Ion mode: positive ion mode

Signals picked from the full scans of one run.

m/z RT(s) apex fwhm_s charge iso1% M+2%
688.290 828 4.5e1 8 - - -
571.477 828 7.9e1 11 - - -
598.491 828 5.9e1 8 - - -
595.271 828 4.2e1 5 - - -
631.405 829 8.1e1 15 - - -
736.507 829 5.4e1 7 - - -
641.303 829 5.9e1 6 - - -
665.409 829 4.4e1 4 - - -
659.318 829 4.3e1 5 - - -
615.409 830 1.1e2 4 - - -
634.422 830 8.0e1 5 1 39 -
618.426 830 5.9e1 4 - - -
317.214 830 4.9e1 5 - - -
245.883 831 4.9e1 5 - - -
765.421 831 5.2e1 8 - - -
243.886 832 9.8e1 26 - - -
280.266 832 6.4e1 17 - - -
707.469 832 4.4e1 5 - - -
705.468 832 3.9e1 6 - - -
599.413 832 1.6e2 4 - - -
139.987 832 4.7e1 5 - - -
513.359 833 4.0e1 10 - - -
531.379 833 6.4e1 12 - - -
186.982 834 4.2e1 5 - - -
139.990 834 5.3e1 10 - - -
705.294 835 6.6e1 2 - - -
184.987 836 6.8e1 39 - - -
658.305 836 6.4e1 8 - - -
670.304 837 1.6e2 8 - - -
703.303 838 1.0e2 18 1 55 -
669.294 838 7.0e1 5 - - -
383.261 838 5.9e1 8 - - -
355.288 838 5.1e1 10 - - -
719.298 838 5.0e1 10 - - -
732.578 838 4.2e1 8 - - -
688.303 838 5.0e1 9 - - -
353.324 838 4.3e1 4 - - -
634.430 839 7.9e1 17 - - -
399.308 839 4.5e1 6 - - -
317.217 839 4.3e1 6 - - -
674.305 839 4.1e1 13 - - -
599.421 839 1.7e2 14 - - -
650.421 839 4.4e1 12 - - -
687.310 840 8.1e1 4 - - -
623.296 840 6.6e1 5 - - -
641.293 840 6.1e1 9 - - -
765.412 840 5.0e1 6 - - -
531.387 840 4.3e1 7 - - -
313.274 841 5.7e1 9 - - -
337.154 841 7.0e1 5 - - -
655.286 842 1.8e2 13 1 56 -
597.492 842 1.4e2 14 1 43 -
335.155 842 1.1e2 14 - - -
669.281 842 7.5e1 7 - - -
261.224 842 4.8e1 5 - - -
339.279 842 6.3e1 6 - - -
572.478 842 4.5e1 7 - - -
707.295 842 4.1e1 10 - - -
244.954 843 7.5e1 8 - - -
623.286 843 5.7e1 8 - - -
353.328 843 5.1e1 6 - - -
621.281 843 4.0e1 17 - - -
280.242 843 1.4e2 6 - - -
736.498 843 6.8e1 26 - - -
452.388 843 5.2e1 15 - - -
705.459 844 4.7e1 5 - - -
229.142 844 4.4e1 4 - - -
169.028 844 4.2e1 4 - - -
658.294 844 4.9e1 8 - - -
705.440 844 4.1e1 6 - - -
605.117 845 1.1e2 55 - - -
670.305 845 1.1e2 6 - - -
707.476 845 7.2e1 20 - - -
607.117 845 6.5e1 39 - - -
705.297 845 5.5e1 6 - - -
689.308 845 4.9e1 3 - - -
810.543 845 4.7e1 6 - - -
817.478 845 1.5e2 22 1 50 -
269.175 845 5.1e1 9 - - -
817.486 846 1.6e2 8 - - -
687.311 846 7.7e1 5 - - -
544.196 846 5.5e1 20 - - -
812.522 847 8.1e1 10 - - -
956.457 847 6.3e1 7 - - -
509.188 847 5.8e1 12 - - -
477.228 847 4.1e1 6 - - -
772.489 847 8.3e1 13 - - -
796.526 847 6.3e1 7 1 66 -
353.323 847 5.3e1 6 - - -
533.343 847 4.5e1 6 - - -
773.482 847 4.5e1 11 - - -
229.147 847 4.4e1 13 - - -
833.462 848 6.2e1 7 - - -
585.226 848 6.0e1 10 - - -
451.279 848 5.8e1 6 - - -
653.271 848 4.5e1 10 - - -
261.225 848 4.2e1 8 - - -
585.219 848 6.1e1 6 - - -
705.450 848 5.6e1 9 - - -
519.404 848 5.5e1 23 - - -
